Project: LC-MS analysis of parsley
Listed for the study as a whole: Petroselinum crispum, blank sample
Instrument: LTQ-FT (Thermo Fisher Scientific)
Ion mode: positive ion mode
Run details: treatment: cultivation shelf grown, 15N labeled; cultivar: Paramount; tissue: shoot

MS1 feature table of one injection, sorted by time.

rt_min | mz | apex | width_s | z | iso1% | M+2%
43.56 | 730.2548 | 3.8e4 | 16 | - | - | -
43.56 | 402.1750 | 3.6e4 | 26 | - | - | -
43.56 | 455.1309 | 3.6e4 | 22 | - | - | -
43.56 | 586.2465 | 2.4e4 | 22 | - | - | -
43.56 | 395.1542 | 2.2e4 | 36 | - | - | -
43.62 | 705.1849 | 1.4e5 | 17 | - | - | -
43.62 | 734.2290 | 1.1e5 | 22 | - | - | -
43.62 | 385.1493 | 9.7e4 | 17 | - | - | -
43.62 | 396.1941 | 8.5e4 | 41 | - | - | -
43.62 | 549.1257 | 2.8e4 | 22 | - | - | -
43.62 | 475.1484 | 2.8e4 | 26 | - | - | -
43.70 | 1083.2888 | 1.7e5 | 18 | - | - | -
43.70 | 503.1888 | 1.3e5 | 22 | - | - | -
43.70 | 377.1801 | 5.7e4 | 22 | - | - | -
43.70 | 720.2452 | 5.3e4 | 31 | - | - | -
43.70 | 967.4103 | 4.3e4 | 40 | - | - | -
43.70 | 639.2538 | 2.9e4 | 36 | - | - | -
43.70 | 674.4849 | 2.5e4 | 23 | - | - | -
43.70 | 681.3593 | 2.3e4 | 52 | - | - | -
43.77 | 765.2315 | 9.7e4 | 38 | - | - | -
43.77 | 348.0731 | 3.9e4 | 26 | - | - | -
43.77 | 1072.3220 | 3.7e4 | 30 | - | - | -
43.77 | 748.6378 | 2.7e4 | 34 | - | - | -
43.85 | 519.1901 | 1.1e5 | 18 | - | - | -
43.85 | 183.0861 | 3.4e4 | 104 | - | - | -
43.85 | 417.1752 | 3.1e4 | 35 | - | - | -
43.93 | 423.1286 | 1.7e5 | 18 | - | - | -
43.93 | 611.2327 | 1.4e5 | 34 | 1 | 24 | -
43.93 | 539.3422 | 9.3e4 | 55 | 1 | 34 | -
43.93 | 611.1632 | 9.0e4 | 14 | - | - | -
43.93 | 535.2390 | 5.2e4 | 26 | - | - | -
44.00 | 513.2528 | 6.6e4 | 29 | - | - | -
44.00 | 713.2600 | 5.5e4 | 21 | - | - | -
44.00 | 714.2652 | 4.3e4 | 25 | - | - | -
44.00 | 585.2345 | 2.9e4 | 17 | - | - | -
44.00 | 488.3044 | 2.5e4 | 25 | - | - | -
44.00 | 198.1852 | 2.3e4 | 148 | - | - | -
44.00 | 481.7786 | 2.1e4 | 42 | - | - | -
44.06 | 715.2752 | 1.9e5 | 25 | 1 | 34 | -
44.06 | 777.2347 | 1.3e5 | 25 | - | - | -
44.06 | 861.4333 | 6.3e4 | 37 | - | - | -
44.06 | 697.1622 | 4.8e4 | 20 | - | - | -
44.06 | 719.1585 | 4.3e4 | 16 | - | - | -
44.06 | 482.2596 | 2.8e4 | 21 | - | - | -
44.13 | 715.1480 | 1.5e5 | 25 | 1 | 33 | -
44.13 | 479.1028 | 1.3e5 | 20 | - | - | -
44.13 | 515.1238 | 1.2e5 | 20 | - | - | -
44.13 | 429.1386 | 1.2e5 | 29 | 1 | 21 | -
44.13 | 478.1551 | 9.0e4 | 24 | - | - | -
44.13 | 571.2590 | 8.5e4 | 16 | - | - | -
44.13 | 538.1404 | 6.8e4 | 20 | - | - | -
44.13 | 731.1086 | 6.5e4 | 20 | - | - | -
44.13 | 411.1299 | 6.1e4 | 20 | - | - | -
44.13 | 641.1695 | 6.0e4 | 20 | - | - | -
44.13 | 745.1647 | 5.3e4 | 16 | - | - | -
44.13 | 449.1066 | 5.3e4 | 21 | - | - | -
44.13 | 393.1181 | 5.2e4 | 20 | - | - | -
44.13 | 947.4319 | 4.7e4 | 40 | - | - | -
44.13 | 730.1082 | 4.6e4 | 20 | - | - | -
44.13 | 657.2740 | 3.9e4 | 28 | - | - | -
44.13 | 499.0880 | 3.8e4 | 21 | - | - | -
44.20 | 436.2176 | 1.7e5 | 28 | 1 | 25 | -
44.20 | 633.2380 | 1.6e5 | 24 | 1 | 32 | -
44.20 | 401.1803 | 1.6e5 | 28 | 1 | 25 | -
44.20 | 639.2590 | 7.5e4 | 35 | - | - | -
44.20 | 925.2468 | 6.8e4 | 20 | - | - | -
44.20 | 383.1700 | 4.3e4 | 21 | - | - | -
44.20 | 621.2433 | 4.0e4 | 20 | - | - | -
44.20 | 725.1563 | 3.8e4 | 24 | - | - | -
44.20 | 472.2407 | 3.1e4 | 21 | - | - | -
44.26 | 363.1650 | 7.7e4 | 28 | - | - | -
44.26 | 465.1020 | 6.8e4 | 16 | - | - | -
44.26 | 419.1905 | 4.8e4 | 28 | - | - | -
44.26 | 395.1549 | 2.7e4 | 16 | - | - | -
44.26 | 457.1503 | 2.6e4 | 24 | - | - | -
44.26 | 309.1329 | 2.5e4 | 24 | - | - | -
44.26 | 713.3558 | 2.0e4 | 32 | - | - | -
44.34 | 339.0925 | 1.0e5 | 19 | - | - | -
44.34 | 389.1799 | 8.1e4 | 19 | - | - | -
44.34 | 377.1442 | 5.1e4 | 21 | - | - | -
44.34 | 1120.6112 | 3.5e4 | 39 | - | - | -
44.34 | 700.3776 | 3.0e4 | 35 | - | - | -
44.34 | 948.4386 | 2.2e4 | 42 | - | - | -
44.41 | 857.3159 | 1.1e5 | 27 | - | - | -
44.41 | 553.2465 | 4.7e4 | 15 | - | - | -
44.41 | 689.2308 | 4.2e4 | 15 | - | - | -
44.41 | 945.4203 | 3.0e4 | 32 | - | - | -
44.41 | 847.0678 | 2.5e4 | 31 | - | - | -
44.47 | 550.3214 | 1.1e5 | 15 | - | - | -
44.47 | 697.3639 | 4.2e4 | 39 | - | - | -
44.47 | 697.2621 | 4.2e4 | 23 | - | - | -
44.47 | 595.1642 | 2.7e4 | 23 | - | - | -
44.47 | 770.3858 | 2.1e4 | 18 | - | - | -
44.51 | 777.2355 | 1.3e5 | 18 | - | - | -
44.51 | 367.1596 | 9.7e4 | 22 | - | - | -
44.51 | 687.2835 | 8.7e4 | 18 | - | - | -
44.51 | 637.1422 | 7.8e4 | 19 | - | - | -
44.51 | 476.2121 | 6.8e4 | 18 | - | - | -
44.51 | 457.2430 | 4.3e4 | 30 | - | - | -
44.51 | 384.1863 | 4.2e4 | 18 | - | - | -
44.51 | 527.2428 | 4.1e4 | 15 | - | - | -
44.58 | 511.1446 | 1.1e5 | 30 | 1 | 20 | -
44.66 | 465.2324 | 2.0e5 | 31 | 1 | 22 | -
44.66 | 685.4003 | 1.5e5 | 38 | 1 | 34 | -
44.66 | 414.2335 | 1.4e5 | 16 | - | - | -
44.66 | 683.3825 | 6.2e4 | 12 | - | - | -
44.66 | 475.1426 | 4.1e4 | 57 | - | - | -
44.71 | 699.2805 | 1.7e5 | 33 | 1 | 41 | -
44.71 | 567.1702 | 1.6e5 | 26 | - | - | -
44.71 | 1021.4674 | 3.1e4 | 30 | - | - | -
44.78 | 847.2244 | 1.7e5 | 24 | 1 | 52 | -
44.78 | 701.3938 | 8.9e4 | 11 | - | - | -
44.78 | 453.1163 | 6.7e4 | 14 | - | - | -
44.78 | 821.2370 | 5.7e4 | 15 | - | - | -
44.78 | 427.1595 | 5.3e4 | 14 | - | - | -
44.78 | 425.0908 | 2.9e4 | 62 | - | - | -
44.84 | 395.0971 | 1.2e5 | 28 | - | - | -
44.84 | 508.0534 | 1.0e5 | 18 | - | - | -
44.84 | 435.0901 | 5.7e4 | 16 | - | - | -
44.84 | 331.1331 | 3.0e4 | 30 | - | - | -
44.90 | 681.2204 | 2.0e5 | 16 | 1 | 31 | -
44.90 | 458.1653 | 1.7e5 | 22 | - | - | -
44.90 | 451.0646 | 1.4e5 | 30 | - | - | -
44.90 | 377.0859 | 1.4e5 | 30 | - | - | -
44.90 | 231.0499 | 1.4e5 | 26 | - | - | -
44.90 | 290.0865 | 1.1e5 | 26 | - | - | -
44.90 | 889.3317 | 8.7e4 | 25 | - | - | -
44.96 | 937.1677 | 1.6e5 | 25 | - | - | -
44.96 | 936.1588 | 1.4e5 | 22 | - | - | -
44.96 | 907.2072 | 1.3e5 | 22 | - | - | -
44.96 | 1295.3546 | 1.2e5 | 18 | - | - | -
44.96 | 505.3379 | 4.4e4 | 18 | - | - | -
44.96 | 523.3435 | 4.2e4 | 23 | - | - | -
44.96 | 417.1744 | 3.9e4 | 18 | - | - | -
45.01 | 739.2613 | 1.1e5 | 21 | - | - | -
45.01 | 532.2021 | 1.1e5 | 21 | - | - | -
45.01 | 750.2057 | 9.6e4 | 22 | - | - | -
45.01 | 516.9728 | 9.3e4 | 55 | - | - | -
45.01 | 964.8260 | 9.3e4 | 55 | - | - | -
45.01 | 519.2119 | 9.2e4 | 49 | - | - | -
45.01 | 771.3993 | 8.9e4 | 61 | - | - | -
45.01 | 1120.6058 | 8.5e4 | 63 | - | - | -
45.01 | 537.1425 | 7.9e4 | 18 | - | - | -
45.01 | 561.1959 | 7.2e4 | 62 | - | - | -
45.01 | 677.0200 | 7.0e4 | 58 | - | - | -
45.05 | 994.2044 | 1.9e5 | 21 | - | - | -
45.05 | 573.1669 | 1.8e5 | 22 | - | - | -
45.05 | 1189.3426 | 1.4e5 | 15 | - | - | -
45.05 | 493.1316 | 1.3e5 | 28 | - | - | -
45.05 | 595.1867 | 1.2e5 | 15 | - | - | -
45.05 | 963.2723 | 1.1e5 | 18 | 1 | 43 | -
45.05 | 905.2277 | 6.6e4 | 22 | - | - | -
45.05 | 847.0683 | 5.4e4 | 51 | - | - | -
45.05 | 613.6890 | 5.3e4 | 42 | - | - | -
45.05 | 514.1894 | 5.3e4 | 24 | - | - | -
45.05 | 610.5658 | 5.1e4 | 69 | - | - | -
45.10 | 1353.3967 | 1.5e5 | 18 | - | - | -
45.10 | 965.2466 | 1.3e5 | 15 | - | - | -
45.10 | 1411.4268 | 1.0e5 | 21 | - | - | -
45.10 | 577.1779 | 9.4e4 | 24 | - | - | -
45.10 | 967.4194 | 8.4e4 | 79 | - | - | -
45.10 | 518.4624 | 7.2e4 | 67 | - | - | -
45.10 | 560.3200 | 6.6e4 | 79 | - | - | -
45.10 | 481.1329 | 6.4e4 | 68 | - | - | -
45.15 | 614.3572 | 1.6e5 | 21 | - | - | -
45.15 | 562.9540 | 1.1e5 | 67 | - | - | -
45.15 | 921.2060 | 9.8e4 | 18 | - | - | -
45.15 | 614.7370 | 9.3e4 | 31 | - | - | -
45.15 | 651.1520 | 6.1e4 | 30 | - | - | -
45.20 | 979.2496 | 1.4e5 | 21 | - | - | -
45.20 | 668.2678 | 1.1e5 | 15 | - | - | -
45.20 | 525.0678 | 8.0e4 | 24 | - | - | -
45.20 | 959.6767 | 7.8e4 | 48 | - | - | -
45.20 | 683.3822 | 6.5e4 | 15 | - | - | -
45.20 | 469.2643 | 3.9e4 | 15 | - | - | -
45.26 | 415.1601 | 9.1e4 | 51 | - | - | -
45.26 | 747.0983 | 5.8e4 | 21 | - | - | -
45.26 | 523.3505 | 4.4e4 | 38 | - | - | -
45.26 | 482.1028 | 4.4e4 | 36 | - | - | -
45.30 | 1133.3185 | 1.2e5 | 30 | - | - | -
45.30 | 562.0727 | 6.7e4 | 50 | - | - | -
45.30 | 1124.1173 | 6.4e4 | 71 | - | - | -
45.35 | 839.1582 | 5.4e4 | 27 | - | - | -
45.40 | 1129.9919 | 4.0e4 | 33 | - | - | -
45.40 | 520.7149 | 3.3e4 | 65 | - | - | -
45.45 | 565.3070 | 1.1e5 | 24 | - | - | -
45.45 | 565.0022 | 1.0e5 | 24 | - | - | -
45.45 | 113.0336 | 5.0e4 | 18 | - | - | -
45.45 | 565.4175 | 3.7e4 | 27 | - | - | -
45.45 | 564.8291 | 3.6e4 | 21 | - | - | -
45.45 | 564.8592 | 3.6e4 | 21 | - | - | -
45.45 | 1129.6818 | 3.3e4 | 27 | - | - | -
45.45 | 564.9220 | 3.1e4 | 27 | - | - | -
45.50 | 612.6448 | 5.9e4 | 30 | - | - | -
45.50 | 564.9724 | 5.5e4 | 27 | - | - | -
45.50 | 565.3651 | 5.0e4 | 18 | - | - | -
45.50 | 1125.8504 | 4.4e4 | 58 | - | - | -
45.50 | 559.4479 | 4.2e4 | 42 | - | - | -
45.50 | 1129.8078 | 3.9e4 | 21 | - | - | -
45.50 | 565.4507 | 3.6e4 | 21 | - | - | -
